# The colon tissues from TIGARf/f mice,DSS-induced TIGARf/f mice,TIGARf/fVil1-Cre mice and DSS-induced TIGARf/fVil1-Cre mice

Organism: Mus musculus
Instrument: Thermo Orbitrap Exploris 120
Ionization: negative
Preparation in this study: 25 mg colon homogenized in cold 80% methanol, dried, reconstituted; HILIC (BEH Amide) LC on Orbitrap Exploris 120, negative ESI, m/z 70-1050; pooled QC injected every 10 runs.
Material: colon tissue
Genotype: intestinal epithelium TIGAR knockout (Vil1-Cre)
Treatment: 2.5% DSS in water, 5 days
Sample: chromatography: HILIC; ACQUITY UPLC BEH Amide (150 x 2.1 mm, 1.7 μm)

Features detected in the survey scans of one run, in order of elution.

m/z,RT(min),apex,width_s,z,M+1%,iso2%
792.530,3.13,9.7e5,4,-,-,-
898.579,3.13,9.4e5,3,1,53,-
748.527,3.13,5.7e5,3,1,45,-
90.731,3.13,3.3e5,3,-,-,-
901.550,3.13,2.3e5,4,1,49,-
874.532,3.13,2.2e5,4,-,-,-
794.537,3.13,5.6e5,5,1,38,26
309.069,3.14,4.1e5,3,-,-,-
738.509,3.14,3.1e5,5,1,36,-
746.513,3.15,1.0e6,3,1,44,-
793.535,3.15,8.6e5,5,-,-,-
310.967,3.15,4.1e5,10,-,-,-
802.557,3.15,4.0e5,3,1,53,-
786.529,3.15,2.7e5,4,-,-,-
804.573,3.15,2.2e5,4,1,58,-
776.584,3.15,2.0e5,4,1,47,-
145.041,3.15,1.7e5,12,-,-,-
875.537,3.16,2.1e5,4,-,-,-
184.010,3.16,5.2e5,114,-,-,-
766.513,3.16,4.0e5,3,-,-,-
870.547,3.16,1.9e5,4,1,49,-
768.516,3.16,1.8e5,5,1,51,-
773.545,3.17,4.1e5,4,1,51,-
872.563,3.17,4.0e5,4,1,49,17
791.519,3.17,3.8e5,5,-,-,-
764.497,3.17,2.0e5,3,-,-,-
722.513,3.17,8.0e5,3,1,48,13
211.929,3.17,4.6e5,43,-,-,-
159.103,3.17,2.4e5,6,-,-,-
771.526,3.17,1.9e5,5,-,-,-
212.927,3.17,1.8e5,40,-,-,-
201.907,3.17,1.8e5,36,-,-,-
121.030,3.18,1.1e6,2,-,-,-
776.542,3.18,2.4e5,4,1,49,-
765.503,3.18,1.9e5,4,-,-,-
176.981,3.18,1.5e5,12,-,-,-
197.906,3.18,2.9e5,10,-,-,-
266.915,3.19,2.8e5,7,-,-,-
249.892,3.19,2.2e5,9,-,-,-
247.892,3.20,7.9e5,12,-,-,-
374.992,3.20,4.3e5,64,-,-,-
121.030,3.20,1.2e6,3,1,9,-
762.530,3.20,6.3e5,3,1,45,-
210.931,3.20,2.8e5,15,-,-,-
149.024,3.20,2.0e5,10,-,-,-
198.908,3.20,1.8e5,9,-,-,-
203.033,3.20,1.6e5,4,-,-,-
119.947,3.21,7.7e5,9,-,-,-
764.545,3.21,5.4e5,3,1,47,-
788.524,3.21,2.3e5,2,1,48,-
237.950,3.21,2.9e5,42,-,-,-
199.022,3.21,2.6e5,3,-,-,-
167.837,3.21,2.2e5,4,-,-,-
143.991,3.22,9.0e5,18,-,-,-
116.972,3.22,4.3e5,7,-,-,-
191.858,3.22,2.9e5,14,-,-,-
275.009,3.22,2.5e5,4,-,-,-
117.019,3.22,4.4e5,3,-,-,-
246.895,3.22,2.2e5,10,-,-,-
201.997,3.22,2.1e5,3,-,-,-
189.004,3.22,1.7e5,3,-,-,-
218.876,3.23,9.5e5,13,-,-,-
220.873,3.23,3.2e5,11,-,-,-
170.887,3.23,1.9e5,12,-,-,-
121.944,3.24,3.0e5,10,-,-,-
301.981,3.24,2.8e5,10,-,-,-
204.000,3.24,2.1e5,27,-,-,-
119.947,3.25,8.1e5,5,-,-,-
762.506,3.25,6.5e5,2,1,45,-
195.933,3.25,3.7e5,9,-,-,-
189.861,3.25,3.7e5,14,-,-,-
231.944,3.25,1.7e5,8,-,-,-
118.970,3.25,1.7e5,9,-,-,-
225.927,3.26,1.2e6,8,-,-,-
192.959,3.26,9.2e5,17,-,-,-
194.956,3.26,3.2e5,14,-,-,-
116.929,3.27,9.8e5,8,-,-,-
163.840,3.27,5.9e5,8,-,-,-
476.278,3.27,3.8e5,9,1,28,-
738.508,3.27,3.3e5,2,1,40,-
79.957,3.27,1.8e5,2,-,-,-
144.866,3.27,6.4e5,19,-,-,-
192.856,3.27,5.5e5,7,-,-,-
146.863,3.27,4.0e5,25,-,-,-
173.832,3.27,2.6e5,26,-,-,-
171.834,3.27,2.1e5,19,-,-,-
167.836,3.27,1.9e5,2,-,-,-
190.859,3.28,8.2e5,18,-,-,-
244.897,3.28,6.6e5,19,-,-,-
173.882,3.28,2.2e5,17,-,-,-
485.014,3.28,2.0e5,5,-,-,-
137.007,3.28,1.8e5,1,-,-,-
220.977,3.29,1.4e6,4,-,-,-
195.855,3.29,1.1e6,25,-,-,-
243.018,3.29,3.5e5,4,-,-,-
263.970,3.29,3.0e5,5,-,-,-
317.910,3.29,2.4e5,4,-,-,-
518.981,3.29,2.3e5,4,-,-,-
219.875,3.29,2.1e5,18,-,-,-
327.025,3.29,2.1e5,4,-,-,-
138.012,3.29,1.9e5,3,-,-,-
704.988,3.29,1.6e5,2,-,-,-
278.959,3.29,7.2e5,4,-,-,-
318.908,3.29,6.9e5,3,-,-,-
427.986,3.29,5.2e5,3,-,-,-
620.011,3.29,4.8e5,3,-,-,-
220.985,3.29,4.5e5,4,-,-,-
431.028,3.29,4.0e5,3,-,-,-
295.883,3.29,3.5e5,3,-,-,-
254.915,3.29,3.4e5,4,-,-,-
296.963,3.29,3.3e5,4,-,-,-
800.001,3.29,2.4e5,3,-,-,-
262.943,3.29,1.9e5,3,-,-,-
299.937,3.29,1.5e5,5,-,-,-
327.044,3.30,1.2e6,3,1,12,9
529.017,3.30,8.0e5,2,1,17,15
255.912,3.30,5.9e5,3,-,-,-
442.984,3.30,3.4e5,2,1,48,44
244.933,3.30,3.2e5,2,-,-,-
320.905,3.30,2.9e5,3,-,-,-
281.934,3.30,2.6e5,3,-,-,-
161.914,3.30,2.5e5,3,-,-,-
426.930,3.30,2.0e5,2,-,-,-
592.992,3.30,1.9e5,3,-,-,-
260.908,3.30,1.9e5,2,-,-,-
513.052,3.30,1.8e5,2,-,-,-
255.822,3.30,1.6e5,3,-,-,-
611.018,3.30,1.6e5,2,-,-,-
364.999,3.30,1.3e6,3,1,9,15
134.895,3.30,1.2e6,3,-,-,-
298.882,3.30,8.5e5,2,1,13,67
296.885,3.30,8.4e5,2,-,-,-
721.040,3.30,7.4e5,2,1,20,20
422.932,3.30,6.7e5,3,1,28,44
79.957,3.30,6.3e5,3,-,-,-
699.060,3.30,6.0e5,2,1,20,20
434.003,3.30,6.0e5,3,-,-,-
677.077,3.30,5.7e5,2,1,26,20
323.982,3.30,5.2e5,4,-,-,-
279.957,3.30,5.2e5,4,-,-,-
326.957,3.30,4.5e5,5,-,-,-
136.892,3.30,4.4e5,3,-,-,-
551.007,3.30,4.3e5,3,-,-,-
613.994,3.30,3.8e5,3,-,-,-
737.016,3.30,3.6e5,2,-,-,-
507.015,3.30,3.4e5,3,1,19,-
305.031,3.30,3.3e5,3,-,-,-
249.992,3.30,3.2e5,4,-,-,-
164.018,3.30,3.1e5,3,-,-,-
406.984,3.30,2.9e5,3,-,-,-
491.069,3.30,2.5e5,2,-,-,-
302.877,3.30,2.4e5,2,-,-,-
655.095,3.30,2.1e5,2,-,-,-
319.906,3.30,2.0e5,3,-,-,-
550.982,3.30,1.9e5,2,-,-,-
901.033,3.30,1.9e5,2,-,-,-
400.967,3.30,1.8e5,3,-,-,-
509.989,3.30,1.7e5,3,-,-,-
282.931,3.30,1.6e5,3,-,-,-
907.047,3.30,1.6e5,2,-,-,-
425.012,3.31,6.6e5,3,1,12,-
468.129,3.31,5.7e5,3,1,23,-
715.026,3.31,5.3e5,2,1,27,32
249.000,3.31,3.4e5,4,-,-,-
280.954,3.31,3.3e5,4,-,-,-
203.087,3.31,3.2e5,4,-,-,-
449.951,3.31,3.0e5,2,-,-,-
256.911,3.31,2.4e5,4,-,-,-
257.909,3.31,2.2e5,3,-,-,-
513.031,3.31,2.1e5,3,-,-,-
185.000,3.31,2.1e5,4,-,-,-
154.875,3.31,2.0e5,3,-,-,-
806.018,3.31,2.0e5,3,-,-,-
310.979,3.31,2.0e5,3,-,-,-
405.985,3.31,1.9e5,4,-,-,-
403.010,3.31,5.9e5,4,1,16,-
344.929,3.31,2.9e5,3,-,-,-
635.985,3.31,2.8e5,3,-,-,-
164.015,3.31,2.2e5,3,-,-,-
308.983,3.31,1.7e5,4,-,-,-
292.888,3.31,1.5e5,4,-,-,-
217.878,3.32,6.0e5,18,-,-,-
222.974,3.32,5.1e5,4,-,-,-
201.848,3.32,3.9e5,24,-,-,-
290.891,3.32,1.7e5,4,-,-,-
491.962,3.32,1.7e5,4,-,-,-
311.223,3.32,1.7e5,5,-,-,-
346.924,3.32,1.5e5,3,-,-,-
171.885,3.32,6.8e5,17,-,-,-
198.904,3.32,4.6e5,5,-,-,-
214.783,3.32,2.4e5,23,-,-,-
257.078,3.33,6.6e5,3,1,10,-
210.950,3.33,5.7e5,18,1,18,-
165.837,3.34,5.8e5,28,-,-,-
216.781,3.34,2.0e5,23,-,-,-
153.982,3.35,3.0e5,7,-,-,-
249.088,3.35,2.2e5,4,-,-,-
301.981,3.35,2.6e5,11,-,-,-
94.925,3.35,1.7e5,12,-,-,-
167.837,3.36,2.5e5,4,-,-,-
196.011,3.36,1.8e5,3,-,-,-
202.072,3.36,8.1e5,3,1,14,-
112.040,3.36,3.0e5,3,-,-,-
211.947,3.37,6.6e5,18,-,-,-
247.892,3.37,5.7e5,9,-,-,-
225.927,3.37,1.4e6,13,-,-,-
119.947,3.37,8.0e5,3,-,-,-
222.952,3.37,6.7e5,11,-,-,-
198.908,3.37,2.1e5,11,-,-,-
189.862,3.38,3.7e5,10,-,-,-
305.023,3.38,2.0e5,9,-,-,-
249.892,3.38,1.8e5,9,-,-,-
197.930,3.38,1.5e5,11,-,-,-
195.933,3.39,4.2e5,11,-,-,-
92.928,3.39,2.6e5,11,-,-,-
206.975,3.39,1.9e5,21,-,-,-
246.895,3.40,2.0e5,9,-,-,-
128.072,3.40,1.7e5,5,-,-,-
191.858,3.40,3.0e5,17,-,-,-
119.947,3.41,7.8e5,2,-,-,-
197.906,3.41,2.1e5,9,-,-,-
231.944,3.41,1.9e5,12,-,-,-
182.930,3.41,1.7e5,18,-,-,-
216.880,3.43,1.4e6,10,-,-,-
218.877,3.43,8.4e5,10,-,-,-
112.986,3.43,3.5e5,2,-,-,-
220.873,3.43,2.7e5,10,-,-,-
268.911,3.43,1.6e5,8,-,-,-
266.915,3.44,3.1e5,8,-,-,-
170.887,3.44,2.1e5,9,-,-,-
99.009,3.50,1.8e5,4,-,-,-
630.341,3.52,2.7e5,2,1,33,-
115.040,3.52,7.4e5,2,-,-,-
129.056,3.54,3.5e5,4,-,-,-
115.040,3.54,8.5e5,2,1,6,-
226.072,3.54,7.4e5,10,1,13,-
154.051,3.54,6.7e5,10,1,8,-
124.040,3.54,5.2e5,8,-,-,-
420.151,3.54,3.2e5,4,1,20,-
171.831,3.54,2.5e5,7,-,-,-
167.837,3.55,4.8e5,6,-,-,-
408.114,3.56,8.5e5,2,1,18,-
244.083,3.56,1.7e5,8,-,-,-
103.004,3.56,1.6e5,3,-,-,-
164.964,3.56,1.6e5,3,-,-,-
134.895,3.56,7.7e5,8,-,-,-
166.051,3.56,1.6e5,8,-,-,-
136.892,3.57,2.5e5,8,-,-,-
176.826,3.58,3.6e5,26,-,-,-
85.004,3.58,1.4e6,2,-,-,-
169.834,3.58,6.2e5,17,-,-,-
174.829,3.59,1.3e6,26,-,-,-
136.863,3.59,2.2e5,29,-,-,-
303.233,3.60,6.2e5,3,1,22,-
305.249,3.60,1.8e5,3,1,20,-
234.914,3.60,1.6e5,3,-,-,-
283.264,3.60,1.3e6,4,1,19,3
134.865,3.61,5.4e5,29,-,-,-
596.357,3.61,1.7e5,3,1,32,-
112.986,3.61,4.9e5,10,-,-,-
123.902,3.61,2.6e5,72,-,-,-
115.999,3.61,2.7e5,2,-,-,-
484.364,3.61,1.8e5,3,1,22,-
191.083,3.62,3.4e5,3,1,17,-
169.878,3.62,2.6e5,109,-,-,-
555.273,3.62,4.5e5,3,1,30,-
418.096,3.63,7.8e5,3,1,18,-
305.107,3.63,4.6e5,10,-,-,-
425.105,3.63,4.3e5,2,1,15,-
421.110,3.63,4.2e5,3,1,21,-
115.040,3.63,4.0e5,3,-,-,-
278.078,3.63,3.4e5,2,1,14,-
115.999,3.63,3.3e5,1,-,-,-
204.124,3.63,2.7e5,2,1,11,-
236.068,3.63,1.8e5,2,-,-,-
390.114,3.63,1.8e5,3,-,-,-
94.981,3.63,3.4e5,10,-,-,-
389.120,3.63,3.3e5,2,-,-,-
279.233,3.64,9.0e5,3,1,19,-
556.304,3.64,1.6e5,3,-,-,-
458.349,3.66,2.0e5,3,-,-,-
552.273,3.66,4.8e5,3,1,29,13
120.032,3.66,3.8e5,14,-,-,-
509.288,3.66,2.3e5,3,1,32,-
528.273,3.67,1.4e6,3,1,26,-
115.040,3.68,2.0e5,5,-,-,-
759.566,3.68,5.4e5,3,1,52,-
253.217,3.68,5.3e5,3,1,20,-
506.289,3.69,2.8e5,3,-,-,-
220.873,3.69,1.6e5,4,-,-,-
216.880,3.69,9.2e5,4,-,-,-
120.032,3.69,3.5e5,2,-,-,-
171.885,3.69,3.1e5,4,-,-,-
247.892,3.69,2.8e5,4,-,-,-
407.280,3.69,2.6e5,3,1,30,-
507.272,3.69,2.0e5,4,1,29,-
216.781,3.69,1.6e5,4,-,-,-
761.581,3.69,1.2e6,3,1,44,-
197.852,3.69,9.4e5,5,1,8,55
169.834,3.69,7.5e5,5,-,-,-
190.859,3.69,5.9e5,4,-,-,-
218.877,3.69,5.4e5,4,-,-,-
163.840,3.69,5.3e5,4,-,-,-
165.837,3.69,5.1e5,4,-,-,-
144.866,3.69,4.6e5,4,-,-,-
192.856,3.69,3.7e5,4,-,-,-
146.863,3.69,3.5e5,4,-,-,-
189.862,3.69,2.6e5,4,-,-,-
244.897,3.69,2.0e5,4,-,-,-
191.858,3.69,1.9e5,4,-,-,-
251.202,3.69,1.6e5,3,-,-,-
174.829,3.70,1.3e6,5,-,-,-
195.855,3.70,6.9e5,5,-,-,-
167.837,3.70,5.5e5,5,-,-,-
176.826,3.70,3.8e5,5,-,-,-
217.878,3.70,2.7e5,4,-,-,-
201.848,3.70,2.2e5,5,-,-,-
214.783,3.70,1.6e5,4,-,-,-
483.273,3.70,6.8e5,3,1,26,-
110.025,3.71,2.7e5,1,-,-,-
111.020,3.71,8.2e5,1,-,-,-
171.831,3.71,3.0e5,5,-,-,-
227.202,3.72,6.8e5,3,-,-,-
134.047,3.72,8.8e5,1,-,-,-
112.052,3.72,3.4e5,1,-,-,-
111.020,3.73,1.0e6,1,1,4,-
325.065,3.73,7.1e5,2,1,11,-
110.025,3.73,6.9e5,3,1,7,7
189.067,3.73,5.8e5,2,1,9,-
153.031,3.73,3.2e5,2,-,-,-
367.045,3.73,2.7e5,2,-,-,-
328.040,3.73,2.2e5,2,-,-,-
301.021,3.73,1.8e5,2,-,-,-
261.088,3.73,1.7e5,2,-,-,-
347.047,3.73,1.6e5,3,-,-,-
152.035,3.73,3.3e5,2,-,-,-
94.981,3.74,5.3e5,7,-,-,-
79.957,3.74,2.4e5,8,-,-,-
180.034,3.74,1.6e5,2,-,-,-
225.186,3.74,2.2e5,3,1,23,-
326.111,3.75,1.4e6,3,1,14,2
112.986,3.75,6.1e5,9,-,-,-
329.085,3.75,2.9e5,2,-,-,-
134.895,3.75,7.1e5,7,-,-,-
136.892,3.75,2.4e5,7,-,-,-
82.278,3.77,1.1e6,1,-,-,-
81.947,3.77,3.6e5,1,-,-,-
169.834,3.78,7.7e5,2,-,-,-
167.837,3.78,6.0e5,2,-,-,-
245.895,3.78,5.9e5,2,-,-,-
171.831,3.78,3.6e5,2,-,-,-
82.389,3.78,8.1e5,1,-,-,-
825.470,3.78,2.0e5,3,1,56,-
798.450,3.78,1.7e5,3,1,53,41
677.495,3.78,3.9e5,3,-,-,-
819.523,3.78,1.6e5,3,1,46,-
81.947,3.79,7.2e5,2,-,-,-
79.497,3.79,5.6e5,2,-,-,-
82.059,3.79,2.8e5,3,-,-,-
79.387,3.79,8.0e5,3,-,-,-
585.353,3.79,4.6e5,3,-,-,-
602.346,3.79,4.6e5,3,1,38,-
120.032,3.79,4.3e5,5,-,-,-
664.381,3.79,3.1e5,3,1,33,-
508.341,3.79,2.9e5,3,1,41,-
723.503,3.79,2.3e5,2,1,53,-
114.056,3.79,2.1e5,3,-,-,-
604.361,3.79,1.7e5,3,-,-,-
87.009,3.80,9.9e5,2,-,-,-
79.497,3.80,5.5e5,2,-,-,-
638.440,3.80,3.0e5,3,1,41,-
757.423,3.80,2.9e5,3,1,43,108
79.609,3.80,2.3e5,3,-,-,-
203.087,3.80,2.1e5,3,-,-,-
82.501,3.80,2.1e5,3,-,-,-
795.432,3.80,2.0e5,3,1,42,-
763.509,3.80,1.8e5,3,1,63,25
565.362,3.80,7.1e5,3,1,38,-
558.333,3.80,3.7e5,3,-,-,-
85.004,3.81,1.2e6,4,-,-,-
538.351,3.81,8.1e5,3,1,34,-
658.395,3.81,3.0e5,2,1,29,-
167.878,3.81,2.9e5,110,-,-,-
813.535,3.81,2.4e5,2,1,56,-
678.500,3.81,1.6e5,3,-,-,-
636.424,3.81,3.7e5,2,1,32,-
93.021,3.81,2.5e5,98,-,-,-
199.170,3.81,2.2e5,3,-,-,-
217.034,3.81,2.1e5,3,-,-,-
315.002,3.81,1.6e5,2,-,-,-
220.009,3.82,5.7e5,2,-,-,-
293.052,3.82,3.4e5,2,-,-,-
92.025,3.82,2.2e5,3,-,-,-
192.990,3.82,2.2e5,2,-,-,-
293.020,3.82,1.8e5,2,-,-,-
580.362,3.82,1.3e6,3,1,35,-
119.947,3.82,4.1e5,3,-,-,-
207.953,3.82,3.2e5,4,-,-,-
497.288,3.83,1.6e5,7,-,-,-
610.409,3.84,4.3e5,3,1,35,-
